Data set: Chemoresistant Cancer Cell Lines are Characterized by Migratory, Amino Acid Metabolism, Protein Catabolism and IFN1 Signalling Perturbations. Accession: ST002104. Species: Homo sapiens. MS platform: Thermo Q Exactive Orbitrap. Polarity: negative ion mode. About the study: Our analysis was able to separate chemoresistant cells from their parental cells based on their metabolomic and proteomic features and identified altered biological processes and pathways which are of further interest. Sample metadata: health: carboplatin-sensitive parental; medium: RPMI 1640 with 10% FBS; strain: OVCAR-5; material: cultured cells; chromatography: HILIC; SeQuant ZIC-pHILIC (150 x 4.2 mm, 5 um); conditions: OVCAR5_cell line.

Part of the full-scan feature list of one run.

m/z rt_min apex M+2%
203.8537 13.29 3.4e5 -
323.0783 13.30 5.6e5 -
686.0980 13.30 5.1e5 -
344.1013 13.30 3.5e5 -
866.8541 13.32 3.0e5 -
204.0509 13.35 2.9e5 -
866.3522 13.36 2.6e5 -
339.0862 13.36 2.5e5 -
96.9694 13.41 5.9e5 -
87.0085 13.41 3.1e5 -
280.9492 13.41 3.1e5 -
240.9775 13.41 2.7e5 -
139.0010 13.41 2.3e5 -
253.0924 13.42 4.8e5 -
102.0558 13.42 4.7e5 -
100.9854 13.44 2.6e6 -
276.9541 13.44 1.8e6 -
290.0878 13.44 4.8e5 -
421.0405 13.44 2.8e5 -
307.8667 13.45 2.4e5 -
242.0514 13.47 1.8e6 -
278.9518 13.47 1.6e6 -
490.5956 13.47 3.1e5 -
494.5918 13.47 2.9e5 -
366.1082 13.48 1.0e6 -
245.0275 13.48 5.6e5 -
345.1034 13.48 4.5e5 -
205.8116 13.48 3.3e5 -
203.8140 13.48 2.6e5 -
205.8660 13.48 2.5e5 -
119.0347 13.50 7.7e5 -
211.0009 13.50 6.8e5 -
217.0294 13.50 5.1e5 -
359.1189 13.51 2.8e6 -
143.0347 13.51 1.9e6 -
759.1780 13.51 5.5e5 -
113.0242 13.53 2.1e6 -
346.0551 13.53 7.8e5 -
131.0347 13.53 6.8e5 -
87.0084 13.53 4.5e5 -
864.1452 13.53 2.3e5 -
159.0659 13.53 2.3e5 -
161.0453 13.54 2.3e6 -
153.0167 13.54 1.7e6 -
101.0241 13.54 1.0e6 -
245.1252 13.54 4.7e5 -
379.0853 13.54 4.7e5 -
541.0547 13.56 6.2e5 -
330.0802 13.56 3.7e5 -
843.1677 13.56 3.2e5 -
381.1005 13.56 2.7e5 -
215.0324 13.57 1.6e6 -
149.0453 13.57 5.7e5 -
201.0377 13.57 5.2e5 -
121.0405 13.57 3.9e5 -
358.1349 13.57 3.0e5 -
115.0034 13.57 2.3e5 -
178.0717 13.59 5.2e5 -
165.0190 13.59 2.8e5 -
372.2210 13.59 2.3e5 -
842.1645 13.60 9.7e5 -
218.0488 13.60 2.5e5 -
684.0823 13.62 1.8e6 -
140.0714 13.62 3.0e5 -
685.0850 13.67 6.0e5 -
562.0343 13.67 5.9e5 -
724.0757 13.67 4.3e5 -
361.1348 13.71 2.3e5 -
369.1201 13.74 1.5e6 -
368.1242 13.76 3.6e5 -
205.8116 13.77 3.2e5 -
197.0216 13.79 1.8e6 -
152.9955 13.79 3.2e5 -
575.1975 13.79 2.8e5 -
230.0191 13.79 2.6e5 -
125.0006 13.79 2.5e5 -
552.0058 13.79 2.3e5 -
402.0773 13.80 2.0e6 -
340.0771 13.80 2.0e6 -
219.0034 13.80 6.1e5 -
305.8688 13.80 3.2e5 -
302.1001 13.80 3.1e5 -
242.0794 13.80 2.8e5 -
226.0482 13.82 6.5e5 -
438.1733 13.82 4.3e5 -
192.9879 13.83 2.2e6 -
424.0594 13.83 1.0e6 -
370.1407 13.83 6.0e5 -
278.9697 13.83 5.2e5 -
307.8666 13.83 4.6e5 -
280.9673 13.83 4.1e5 -
207.0036 13.83 4.0e5 -
362.0592 13.83 3.8e5 -
371.1358 13.85 2.4e6 -
254.9883 13.85 5.6e5 -
446.0413 13.85 5.6e5 -
276.9700 13.85 2.9e5 -
530.0236 13.85 2.7e5 -
309.8642 13.85 2.6e5 -
508.0415 13.86 3.6e5 -
341.0804 13.86 3.5e5 -
492.5937 13.86 3.4e5 -
309.0177 13.86 3.4e5 -
214.9699 13.86 3.4e5 -
205.8646 13.88 2.9e5 -
243.0457 13.89 1.0e6 -
330.6618 13.89 8.7e5 -
244.0669 13.89 3.2e5 -
118.8967 13.91 2.6e6 -
334.6571 13.91 6.7e5 -
332.6594 13.92 1.1e6 -
238.7561 13.94 1.1e6 -
161.8842 13.94 2.8e5 -
328.6643 13.95 4.3e5 -
214.7976 13.98 2.8e6 -
218.7928 13.98 4.0e5 -
336.6545 13.98 3.0e5 -
159.8864 14.00 3.8e5 -
212.7999 14.01 1.9e6 -
94.9804 14.03 2.0e6 -
282.0649 14.03 1.2e6 -
347.8851 14.05 1.5e6 -
216.7951 14.05 1.4e6 -
367.8807 14.05 9.9e5 -
824.7242 14.05 7.3e5 -
718.7596 14.05 4.2e5 -
559.8134 14.05 2.8e5 -
1014.6676 14.05 2.3e5 -
304.0468 14.06 3.4e5 -
930.6875 14.06 3.0e5 -
389.8766 14.06 2.9e5 -
339.0863 14.06 2.7e5 -
665.7775 14.06 2.5e5 -
131.0348 14.08 5.6e5 -
203.8141 14.08 2.8e5 -
202.8996 14.08 2.7e5 -
138.8599 14.09 1.4e6 -
178.8148 14.09 4.7e5 -
401.8701 14.09 3.5e5 -
176.8170 14.09 2.7e5 -
218.0666 14.11 8.1e5 -
220.9017 14.14 2.7e5 -
180.8126 14.15 2.9e5 -
318.8792 14.18 2.8e5 -
392.6974 14.18 2.3e5 -
227.9489 14.18 2.3e5 -
303.7647 14.20 1.2e6 -
301.7667 14.20 8.7e5 -
305.7627 14.20 7.8e5 -
381.9712 14.20 6.0e5 -
165.0401 14.20 5.6e5 -
205.8668 14.20 3.6e5 -
203.8686 14.20 3.0e5 -
186.9724 14.20 2.4e5 -
429.9182 14.20 2.3e5 -
298.0150 14.21 4.2e5 -
307.7608 14.21 2.8e5 -
515.3285 14.21 2.7e5 -
193.0591 14.21 2.5e5 -
283.0895 14.23 8.8e5 -
168.0275 14.23 6.4e5 -
297.9878 14.23 4.4e5 -
431.9171 14.23 3.2e5 -
254.0254 14.24 2.7e6 -
341.9780 14.24 1.7e6 -
128.0350 14.24 1.1e6 -
276.0072 14.24 1.1e6 -
190.0094 14.24 1.1e6 -
363.9601 14.24 7.4e5 -
295.9732 14.24 3.3e5 -
210.0362 14.24 3.3e5 -
255.9812 14.24 2.9e5 -
444.4015 14.24 2.5e5 -
88.0402 14.26 2.1e6 -
553.9112 14.26 9.0e5 -
257.9966 14.26 8.0e5 -
425.9604 14.26 6.8e5 -
94.9804 14.27 1.9e6 -
192.0252 14.27 1.5e6 -
447.9434 14.27 1.3e6 -
612.7950 14.27 1.1e6 -
236.0148 14.27 5.3e5 -
295.9064 14.27 4.4e5 -
146.9795 14.27 2.8e5 -
600.9918 14.27 2.7e5 -
495.0218 14.27 2.5e5 -
296.9075 14.27 2.4e5 -
413.4164 14.27 2.3e5 -
310.1131 14.29 1.3e6 -
378.8852 14.29 1.1e6 -
484.8493 14.29 8.6e5 -
150.0169 14.29 8.2e5 -
469.9263 14.29 7.4e5 -
231.0619 14.29 4.7e5 -
315.9998 14.29 3.2e5 -
506.8308 14.30 1.3e6 -
250.9393 14.30 9.1e5 -
163.9633 14.30 3.2e5 -
590.8131 14.30 2.6e5 -
268.9239 14.32 1.7e6 -
367.1048 14.32 1.3e6 -
659.8743 14.32 2.7e5 -
190.9546 14.32 2.5e5 -
188.0561 14.33 2.3e6 -
283.1021 14.33 8.5e5 -
131.0651 14.33 6.5e5 -
96.9879 14.33 5.9e5 -
509.9487 14.33 5.1e5 -
490.3054 14.33 4.2e5 -
305.0826 14.33 3.9e5 -
517.0149 14.33 3.3e5 -
366.1084 14.33 3.3e5 -
246.9420 14.33 3.0e5 -
168.9612 14.33 2.5e5 -
180.0592 14.33 2.3e5 -
447.9538 14.35 1.5e6 -
356.9033 14.35 1.3e6 -
546.8226 14.35 6.0e5 -
531.9356 14.35 5.3e5 -
101.0241 14.35 5.2e5 -
143.0348 14.35 4.7e5 -
462.8677 14.35 4.0e5 -
185.9710 14.35 3.9e5 -
236.0261 14.36 2.2e6 -
341.9925 14.36 1.5e6 -
363.9730 14.36 1.3e6 -
381.9833 14.36 1.3e6 -
298.1138 14.36 9.6e5 -
469.9357 14.36 7.8e5 -
425.9721 14.36 7.6e5 -
170.0539 14.36 5.6e5 -
119.0347 14.36 5.5e5 -
119.0541 14.36 3.8e5 -
167.9604 14.36 3.7e5 -
229.7905 14.36 3.4e5 -
481.1090 14.36 3.3e5 -
332.1070 14.36 2.8e5 -
459.1278 14.36 2.6e5 -
503.0899 14.36 2.3e5 -
440.8593 14.38 1.4e6 -
440.8862 14.38 1.0e6 -
283.1147 14.38 1.0e6 -
320.0087 14.38 1.0e6 -
201.0378 14.38 7.2e5 -
371.9856 14.38 6.7e5 -
153.0165 14.38 5.3e5 -
327.0776 14.38 4.2e5 -
391.9693 14.38 4.2e5 -
245.0274 14.38 3.7e5 -
310.1264 14.38 3.7e5 -
366.9899 14.38 3.4e5 -
495.0375 14.38 3.3e5 -
212.0649 14.38 3.3e5 -
112.0513 14.38 3.0e5 -
140.0328 14.38 2.9e5 -
168.9726 14.38 2.5e5 -
131.0464 14.38 2.3e5 -
227.7932 14.39 2.4e6 -
372.0213 14.39 1.9e6 -
228.9557 14.39 9.7e5 -
456.0039 14.39 7.8e5 -
389.9715 14.39 7.2e5 -
403.9648 14.39 6.9e5 -
305.0964 14.39 5.4e5 -
247.0391 14.39 5.1e5 -
285.9895 14.39 4.8e5 -
389.0771 14.39 4.2e5 -
230.9357 14.39 4.1e5 -
351.9610 14.39 3.8e5 -
271.1022 14.39 3.4e5 -
298.0269 14.39 3.2e5 -
207.9530 14.39 2.8e5 -
142.9960 14.39 2.5e5 -
411.9543 14.39 2.3e5 -
367.9894 14.41 1.6e6 56
141.0166 14.41 1.3e6 -
713.4724 14.41 1.0e6 36
249.9950 14.41 7.6e5 -
188.0094 14.41 6.4e5 -
434.0219 14.41 5.8e5 -
412.0399 14.41 5.5e5 -
113.0242 14.41 5.4e5 -
477.9858 14.41 5.3e5 -
539.9864 14.41 3.3e5 -
518.0058 14.41 3.2e5 -
152.8669 14.41 3.1e5 -
224.0144 14.41 2.6e5 -
652.7876 14.41 2.3e5 -
401.9453 14.41 2.3e5 -
152.5344 14.43 2.7e6 -
230.7658 14.43 9.2e5 -
293.9848 14.43 8.3e5 30
197.0006 14.43 6.5e5 -
158.0432 14.43 6.1e5 -
123.0612 14.43 5.9e5 -
180.0250 14.43 5.2e5 -
245.9966 14.43 5.2e5 -
399.9486 14.43 5.0e5 -
236.7584 14.43 4.8e5 -
149.0330 14.43 4.2e5 -
561.9680 14.43 3.4e5 -
162.0486 14.43 3.4e5 -
505.9140 14.43 3.2e5 -
483.9306 14.43 3.1e5 -
98.9733 14.43 3.1e5 -
395.0082 14.43 2.7e5 -
238.9469 14.43 2.6e5 -
394.0036 14.43 2.3e5 -
210.0024 14.44 1.9e6 -
315.9668 14.44 1.3e6 -
407.9982 14.44 9.7e5 -
211.9994 14.44 8.2e5 -
202.0330 14.44 6.5e5 -
355.9589 14.44 5.0e5 -
317.9635 14.44 4.9e5 -
421.9303 14.44 4.3e5 -
168.0355 14.44 3.7e5 -
251.9920 14.44 3.4e5 -
254.9973 14.44 3.2e5 -
343.8788 14.44 3.0e5 -
393.9662 14.44 2.7e5 -
253.9144 14.44 2.6e5 -
373.0246 14.44 2.6e5 -
185.4890 14.44 2.6e5 -
416.8592 14.44 2.3e5 -
178.0065 14.44 2.3e5 -
232.7636 14.46 1.3e6 -
234.7609 14.46 1.1e6 -
267.9610 14.46 6.3e5 -
414.8616 14.46 5.0e5 -
513.9618 14.46 3.3e5 -
633.1263 14.46 2.6e5 -
181.9292 14.46 2.5e5 -
364.0346 14.47 1.5e6 -
166.0386 14.47 1.1e6 -
127.0510 14.47 1.1e6 -
134.8757 14.47 8.7e5 -
132.8779 14.47 6.4e5 -
245.9790 14.47 5.4e5 -
269.9579 14.47 4.1e5 -
247.9761 14.47 3.9e5 -
183.4912 14.47 3.3e5 -
197.9995 14.47 3.0e5 -
353.9401 14.47 3.0e5 -
237.0144 14.47 2.7e5 -
179.0183 14.47 2.7e5 -
386.0163 14.49 2.6e6 39
154.0620 14.49 1.2e6 -
272.0883 14.49 8.8e5 -
176.0093 14.49 5.9e5 -
366.0315 14.49 5.4e5 -
409.9955 14.49 3.8e5 -
134.8855 14.49 3.6e5 -
132.8875 14.49 3.5e5 -
264.9083 14.49 3.3e5 -
373.9251 14.49 3.0e5 -
261.0724 14.49 2.9e5 -
325.9194 14.49 2.7e5 -
463.9213 14.49 2.3e5 -
458.8258 14.50 1.3e6 -
169.8338 14.50 1.1e6 -
167.8364 14.50 9.8e5 -
176.8253 14.50 9.0e5 -
330.8798 14.50 8.4e5 -
436.8435 14.50 6.2e5 -
498.8182 14.50 6.0e5 -
429.9800 14.50 6.0e5 -
465.9564 14.50 3.8e5 -
116.9723 14.50 3.7e5 -
351.9427 14.50 3.3e5 -
305.0681 14.50 3.0e5 -
405.9648 14.50 2.8e5 -
162.9527 14.50 2.4e5 -
261.1370 14.52 8.6e5 -
611.1435 14.52 3.5e5 -
176.0440 14.52 3.0e5 -
503.9309 14.52 2.9e5 -
425.9482 14.52 2.6e5 -
332.8769 14.52 2.6e5 -
461.9248 14.52 2.5e5 -
392.8540 14.53 1.7e6 -
157.0363 14.53 1.3e6 -
443.9745 14.53 1.1e6 -
445.9716 14.53 8.0e5 -
171.8328 14.53 6.7e5 -
496.7998 14.53 3.9e5 -
102.9896 14.53 3.2e5 -
500.8158 14.53 2.9e5 -
365.0373 14.53 2.6e5 -
241.0185 14.53 2.6e5 -
236.9767 14.53 2.4e5 -
132.8774 14.55 5.1e5 -
501.9340 14.55 4.7e5 -
604.7819 14.55 3.8e5 -
564.7895 14.56 6.5e5 -
452.8099 14.56 5.8e5 -
214.9950 14.56 4.3e5 -
382.8391 14.56 3.4e5 -
411.8203 14.56 2.8e5 -
247.9010 14.56 2.8e5 -
